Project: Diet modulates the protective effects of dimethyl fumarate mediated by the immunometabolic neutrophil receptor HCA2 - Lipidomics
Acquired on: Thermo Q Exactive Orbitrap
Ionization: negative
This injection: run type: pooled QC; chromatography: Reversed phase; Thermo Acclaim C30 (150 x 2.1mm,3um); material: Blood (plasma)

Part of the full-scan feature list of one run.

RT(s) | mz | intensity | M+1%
888 | 1817.2914 | 1.4e5 | 99
888 | 2822.9409 | 1.3e5 | 126
888 | 865.6427 | 1.3e5 | -
888 | 872.6402 | 1.3e5 | -
888 | 1892.3007 | 1.2e5 | -
888 | 798.5985 | 1.2e5 | 50
888 | 2622.9954 | 1.1e5 | -
888 | 2004.2586 | 1.1e5 | -
888 | 1123.6095 | 1.1e5 | -
888 | 901.7028 | 1.1e5 | -
888 | 1957.3144 | 1.0e5 | -
888 | 1800.3052 | 9.7e4 | -
888 | 941.6388 | 9.4e4 | -
888 | 1465.9708 | 9.4e4 | -
888 | 2093.2893 | 8.9e4 | -
888 | 1153.5981 | 7.5e4 | -
888 | 909.6449 | 7.4e4 | -
891 | 1170.2910 | 6.1e5 | 121
891 | 915.6350 | 6.0e5 | 55
891 | 2295.5707 | 4.5e5 | 146
891 | 742.5399 | 4.4e5 | 40
891 | 857.7455 | 4.1e5 | -
891 | 1611.1251 | 3.8e5 | 132
891 | 1007.6656 | 3.8e5 | 42
891 | 1139.5801 | 3.6e5 | 59
891 | 1204.7868 | 3.5e5 | 102
891 | 361.1634 | 3.5e5 | 23
891 | 1645.6207 | 3.1e5 | -
891 | 1577.1268 | 3.0e5 | 143
891 | 293.1757 | 2.9e5 | -
891 | 1238.2753 | 2.7e5 | 138
891 | 1646.1225 | 2.5e5 | -
891 | 1713.1069 | 2.5e5 | 74
891 | 2551.0032 | 2.4e5 | 181
891 | 2363.5590 | 2.3e5 | 163
891 | 960.7059 | 2.3e5 | 80
891 | 1025.5907 | 2.2e5 | -
891 | 857.7875 | 2.2e5 | -
891 | 920.6761 | 2.1e5 | 57
891 | 1678.6108 | 2.1e5 | 155
891 | 1002.6041 | 1.9e5 | -
891 | 1272.2719 | 1.9e5 | 123
891 | 1729.3158 | 1.7e5 | -
891 | 1747.0980 | 1.6e5 | 126
891 | 2754.9559 | 1.5e5 | 184
891 | 1953.2621 | 1.4e5 | -
891 | 696.6150 | 1.3e5 | -
891 | 1796.2999 | 1.3e5 | 136
891 | 1884.2702 | 1.3e5 | 142
891 | 1374.7542 | 1.3e5 | -
891 | 1864.2855 | 1.2e5 | 162
891 | 1306.2626 | 1.2e5 | 157
891 | 2001.2546 | 1.1e5 | 95
891 | 1660.3276 | 1.1e5 | -
891 | 2020.2434 | 1.1e5 | 106
891 | 438.0979 | 8.2e4 | -
891 | 686.4249 | 8.1e4 | -
891 | 1009.6246 | 7.9e4 | -
891 | 1343.5414 | 6.9e4 | 77
891 | 1265.9810 | 6.4e4 | -
891 | 1138.5825 | 6.3e4 | -
894 | 840.6586 | 5.0e5 | -
894 | 1618.8785 | 4.8e5 | 76
894 | 664.5899 | 4.1e5 | 52
894 | 983.6214 | 3.9e5 | 61
894 | 794.6506 | 3.1e5 | -
894 | 1466.9097 | 2.4e5 | -
894 | 1199.6184 | 1.9e5 | -
894 | 527.4473 | 1.8e5 | -
894 | 798.5646 | 1.4e5 | -
894 | 1686.8664 | 1.4e5 | 94
894 | 1340.2602 | 1.4e5 | 89
894 | 1959.2550 | 1.2e5 | -
894 | 1121.5985 | 1.1e5 | -
894 | 2148.2644 | 1.1e5 | -
894 | 1132.6377 | 9.7e4 | -
894 | 2069.2433 | 8.8e4 | -
897 | 806.6095 | 3.8e5 | 62
897 | 618.5838 | 3.7e5 | -
897 | 667.5161 | 2.4e5 | -
897 | 1279.6168 | 1.3e5 | 81
897 | 1214.6036 | 1.1e5 | -
900 | 928.6286 | 3.5e5 | 49
900 | 800.6193 | 1.6e5 | 52
900 | 992.7139 | 1.5e5 | -
900 | 774.5466 | 1.3e5 | -
900 | 840.6138 | 1.2e5 | -
900 | 997.6195 | 9.2e4 | -
900 | 1324.5624 | 7.0e4 | 77
900 | 1648.3042 | 7.0e4 | -
903 | 638.5741 | 4.2e5 | 52
903 | 592.5683 | 3.0e5 | 43
903 | 902.6121 | 2.9e5 | 50
903 | 1279.8274 | 2.8e5 | 59
903 | 1644.3407 | 2.5e5 | 120
903 | 1712.3250 | 2.3e5 | 109
903 | 774.6031 | 2.2e5 | 51
903 | 1780.3098 | 1.9e5 | 115
903 | 970.5988 | 1.7e5 | 57
903 | 1848.2987 | 1.7e5 | 91
